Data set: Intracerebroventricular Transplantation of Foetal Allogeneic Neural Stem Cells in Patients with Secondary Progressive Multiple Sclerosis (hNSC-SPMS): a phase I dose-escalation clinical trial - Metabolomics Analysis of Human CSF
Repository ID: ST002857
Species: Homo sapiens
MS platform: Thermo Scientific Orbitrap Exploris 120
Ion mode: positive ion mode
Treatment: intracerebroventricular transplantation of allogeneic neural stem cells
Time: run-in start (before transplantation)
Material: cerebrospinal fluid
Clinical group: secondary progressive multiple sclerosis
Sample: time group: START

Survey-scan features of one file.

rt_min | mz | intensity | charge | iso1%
0.91 | 290.9784 | 2.6e5 | - | -
0.91 | 145.5128 | 2.1e5 | - | -
0.91 | 295.9743 | 1.8e5 | - | -
0.91 | 148.0968 | 1.8e5 | - | -
0.91 | 355.0699 | 1.7e5 | - | -
0.91 | 460.9627 | 1.7e5 | - | -
0.91 | 205.0287 | 1.7e5 | - | -
0.91 | 307.0240 | 1.7e5 | - | -
0.91 | 291.0823 | 1.6e5 | - | -
0.91 | 256.2635 | 1.6e5 | - | -
0.91 | 292.9590 | 1.5e5 | - | -
0.91 | 328.9835 | 1.5e5 | - | -
0.91 | 476.3220 | 1.4e5 | 1 | 33
0.91 | 291.9875 | 1.4e5 | - | -
0.91 | 435.9774 | 1.2e5 | - | -
0.91 | 652.9905 | 1.2e5 | - | -
0.91 | 246.9534 | 1.1e5 | - | -
0.91 | 338.9856 | 1.1e5 | - | -
0.91 | 125.0711 | 1.1e5 | - | -
0.91 | 269.9696 | 1.0e5 | - | -
0.91 | 137.5241 | 9.7e4 | - | -
0.91 | 306.9859 | 9.1e4 | - | -
0.91 | 305.9674 | 8.9e4 | - | -
0.91 | 261.0091 | 8.8e4 | - | -
0.91 | 154.5181 | 8.2e4 | - | -
0.91 | 225.9797 | 7.2e4 | - | -
0.91 | 427.0169 | 7.1e4 | - | -
0.91 | 423.0083 | 6.9e4 | - | -
0.91 | 286.9832 | 6.7e4 | - | -
0.91 | 256.0303 | 6.6e4 | - | -
0.91 | 495.9316 | 6.5e4 | - | -
0.91 | 294.9595 | 6.5e4 | - | -
0.91 | 251.9927 | 6.3e4 | - | -
0.91 | 272.0077 | 6.2e4 | - | -
0.91 | 149.0320 | 6.2e4 | - | -
0.91 | 674.9715 | 6.1e4 | - | -
0.91 | 174.0341 | 5.9e4 | - | -
0.91 | 491.8924 | 4.9e4 | - | -
0.91 | 299.9699 | 4.8e4 | - | -
0.91 | 333.9820 | 4.5e4 | - | -
0.91 | 107.0399 | 4.5e4 | - | -
0.91 | 293.9736 | 4.3e4 | - | -
0.91 | 223.0636 | 7.7e5 | - | -
0.91 | 313.2738 | 7.6e5 | 1 | 21
0.91 | 250.0380 | 4.8e5 | - | -
0.91 | 121.0649 | 4.5e5 | - | -
0.91 | 74.0600 | 4.2e5 | - | -
0.91 | 332.2877 | 3.4e5 | - | -
0.91 | 113.0347 | 2.4e5 | - | -
0.91 | 219.9664 | 2.3e5 | - | -
0.91 | 275.1237 | 1.6e5 | - | -
0.91 | 245.0768 | 1.4e5 | - | -
0.91 | 375.9962 | 1.3e5 | - | -
0.91 | 261.1445 | 1.1e5 | - | -
0.91 | 201.9557 | 9.2e4 | - | -
0.91 | 240.9872 | 7.7e4 | - | -
0.91 | 155.9744 | 7.3e4 | - | -
0.91 | 262.9977 | 6.1e4 | - | -
0.91 | 281.9224 | 5.2e4 | - | -
0.91 | 643.0349 | 4.9e4 | - | -
0.91 | 202.0290 | 4.9e4 | - | -
0.92 | 136.0758 | 2.2e5 | - | -
0.92 | 260.9724 | 1.5e5 | - | -
0.92 | 96.0446 | 1.4e5 | - | -
0.92 | 229.9747 | 1.0e5 | - | -
0.92 | 123.0442 | 9.0e4 | - | -
0.92 | 291.9513 | 5.5e4 | - | -
0.92 | 88.0233 | 5.4e4 | - | -
0.92 | 293.2086 | 5.3e4 | - | -
0.92 | 451.0072 | 4.3e4 | - | -
0.92 | 373.0981 | 3.2e5 | - | -
0.92 | 162.0761 | 2.4e5 | - | -
0.92 | 184.0580 | 1.7e5 | - | -
0.92 | 133.5148 | 1.6e5 | - | -
0.92 | 171.1128 | 1.2e5 | - | -
0.92 | 110.5218 | 1.1e5 | - | -
0.92 | 299.0618 | 9.9e4 | - | -
0.92 | 247.9978 | 7.9e4 | - | -
0.92 | 595.1376 | 6.8e4 | 1 | 60
0.92 | 173.0808 | 5.9e4 | - | -
0.92 | 120.0657 | 5.3e4 | - | -
0.92 | 88.0043 | 5.1e4 | - | -
0.93 | 114.0551 | 2.0e5 | - | -
0.93 | 203.0526 | 2.0e5 | - | -
0.93 | 261.0581 | 1.8e5 | - | -
0.93 | 154.0475 | 1.7e5 | - | -
0.93 | 224.0632 | 1.3e5 | - | -
0.93 | 224.0670 | 5.8e4 | - | -
0.93 | 169.0972 | 5.6e4 | - | -
0.93 | 86.0601 | 6.4e4 | - | -
0.93 | 173.9780 | 5.0e4 | - | -
0.94 | 181.0529 | 6.7e5 | - | -
0.94 | 148.0604 | 1.4e5 | - | -
0.94 | 213.0370 | 7.0e4 | - | -
0.94 | 349.9931 | 6.6e4 | - | -
0.94 | 119.0295 | 5.1e4 | - | -
0.94 | 109.5218 | 5.0e4 | - | -
0.94 | 269.0880 | 4.4e4 | - | -
0.94 | 305.0980 | 6.5e5 | 1 | 12
0.94 | 327.0800 | 3.5e5 | 1 | 12
0.94 | 73.5318 | 1.2e5 | - | -
0.94 | 360.3190 | 8.8e4 | - | -
0.94 | 200.5255 | 8.7e4 | - | -
0.94 | 133.0496 | 5.8e4 | - | -
0.94 | 291.0701 | 5.2e4 | - | -
0.94 | 359.0174 | 4.8e4 | - | -
0.94 | 199.0634 | 4.5e4 | - | -
0.95 | 229.0319 | 7.4e4 | - | -
0.95 | 191.0550 | 6.8e4 | - | -
0.95 | 485.8121 | 4.4e4 | - | -
0.95 | 448.2907 | 2.7e5 | - | -
0.95 | 126.9719 | 1.2e5 | - | -
0.95 | 155.0028 | 8.0e4 | - | -
0.96 | 142.9664 | 8.5e4 | - | -
0.96 | 170.9816 | 7.6e4 | - | -
0.96 | 98.0161 | 4.4e4 | - | -
0.96 | 297.0825 | 3.6e5 | - | -
0.96 | 214.0036 | 6.4e4 | - | -
0.96 | 656.2266 | 4.2e4 | - | -
0.97 | 303.2530 | 9.7e4 | - | -
0.97 | 169.9773 | 7.6e4 | - | -
0.98 | 449.2942 | 7.6e4 | - | -
0.98 | 225.0604 | 8.4e4 | - | -
0.98 | 333.2910 | 5.1e4 | - | -
0.98 | 508.1887 | 5.3e4 | - | -
1.00 | 120.0809 | 2.9e5 | - | -
1.00 | 149.0185 | 8.1e4 | - | -
1.00 | 702.2141 | 4.7e4 | - | -
1.00 | 200.0004 | 1.3e5 | - | -
1.00 | 122.0683 | 4.5e4 | - | -
1.00 | 114.0915 | 4.3e4 | - | -
1.01 | 235.2057 | 6.2e4 | - | -
1.01 | 221.9821 | 2.7e5 | - | -
1.02 | 262.0134 | 3.2e5 | - | -
1.02 | 217.9872 | 8.9e4 | - | -
1.02 | 480.1574 | 8.4e4 | - | -
1.02 | 87.0999 | 6.4e4 | - | -
1.02 | 347.9775 | 5.8e4 | - | -
1.02 | 204.9794 | 1.3e5 | - | -
1.02 | 193.0287 | 4.9e4 | - | -
1.03 | 231.0444 | 9.5e4 | - | -
1.03 | 241.0117 | 4.6e4 | - | -
1.03 | 405.2385 | 1.6e5 | - | -
1.03 | 341.3050 | 1.2e5 | - | -
1.03 | 198.9882 | 1.0e5 | - | -
1.03 | 215.9953 | 9.4e4 | - | -
1.03 | 199.9852 | 9.3e4 | - | -
1.03 | 271.0165 | 8.8e4 | - | -
1.03 | 91.0276 | 5.5e4 | - | -
1.03 | 83.0856 | 5.2e4 | - | -
1.03 | 156.9581 | 5.1e4 | - | -
1.03 | 112.5194 | 4.4e4 | - | -
1.04 | 271.2268 | 4.7e5 | - | -
1.04 | 259.9978 | 3.9e5 | - | -
1.04 | 214.9875 | 1.9e5 | - | -
1.04 | 132.0657 | 1.3e5 | - | -
1.04 | 90.0551 | 1.1e5 | - | -
1.04 | 195.9895 | 9.8e4 | - | -
1.04 | 147.0029 | 2.1e5 | - | -
1.04 | 534.3275 | 4.9e4 | - | -
1.04 | 134.1062 | 4.8e4 | - | -
1.05 | 203.9715 | 2.6e5 | - | -
1.05 | 205.9790 | 8.4e4 | - | -
1.05 | 299.0793 | 5.5e4 | - | -
1.05 | 263.2370 | 5.4e4 | - | -
1.05 | 257.2475 | 5.3e4 | - | -
1.05 | 241.2162 | 4.8e4 | - | -
1.05 | 239.0114 | 1.5e5 | - | -
1.05 | 257.9822 | 1.4e5 | - | -
1.05 | 233.0600 | 7.7e4 | - | -
1.05 | 217.0032 | 7.1e4 | - | -
1.06 | 140.0683 | 1.3e5 | - | -
1.06 | 201.9559 | 1.0e5 | - | -
1.06 | 173.0784 | 7.0e4 | - | -
1.06 | 225.0429 | 5.3e4 | - | -
1.06 | 285.2061 | 4.6e4 | - | -
1.06 | 207.9758 | 4.6e4 | - | -
1.06 | 244.9981 | 4.5e5 | - | -
1.06 | 465.1271 | 1.9e5 | - | -
1.07 | 87.0442 | 2.2e5 | - | -
1.07 | 243.0274 | 7.4e4 | - | -
1.07 | 298.0816 | 7.0e4 | - | -
1.07 | 270.2145 | 4.4e4 | - | -
1.07 | 168.0631 | 9.1e4 | - | -
1.07 | 257.1132 | 7.3e4 | - | -
1.08 | 464.1304 | 2.7e5 | - | -
1.08 | 218.1387 | 1.1e5 | - | -
1.08 | 129.0660 | 9.5e4 | - | -
1.08 | 271.0925 | 5.3e4 | - | -
1.09 | 153.0659 | 1.5e5 | - | -
1.09 | 434.1408 | 6.1e4 | - | -
1.10 | 100.0113 | 5.8e5 | - | -
1.10 | 113.5281 | 7.4e4 | - | -
1.10 | 99.0099 | 9.8e4 | - | -
1.11 | 112.5198 | 5.9e4 | - | -
1.11 | 189.9614 | 5.4e4 | - | -
1.12 | 300.2614 | 6.0e4 | - | -
1.12 | 230.9849 | 5.0e4 | - | -
1.12 | 267.2683 | 4.9e4 | - | -
1.12 | 167.0554 | 1.8e5 | - | -
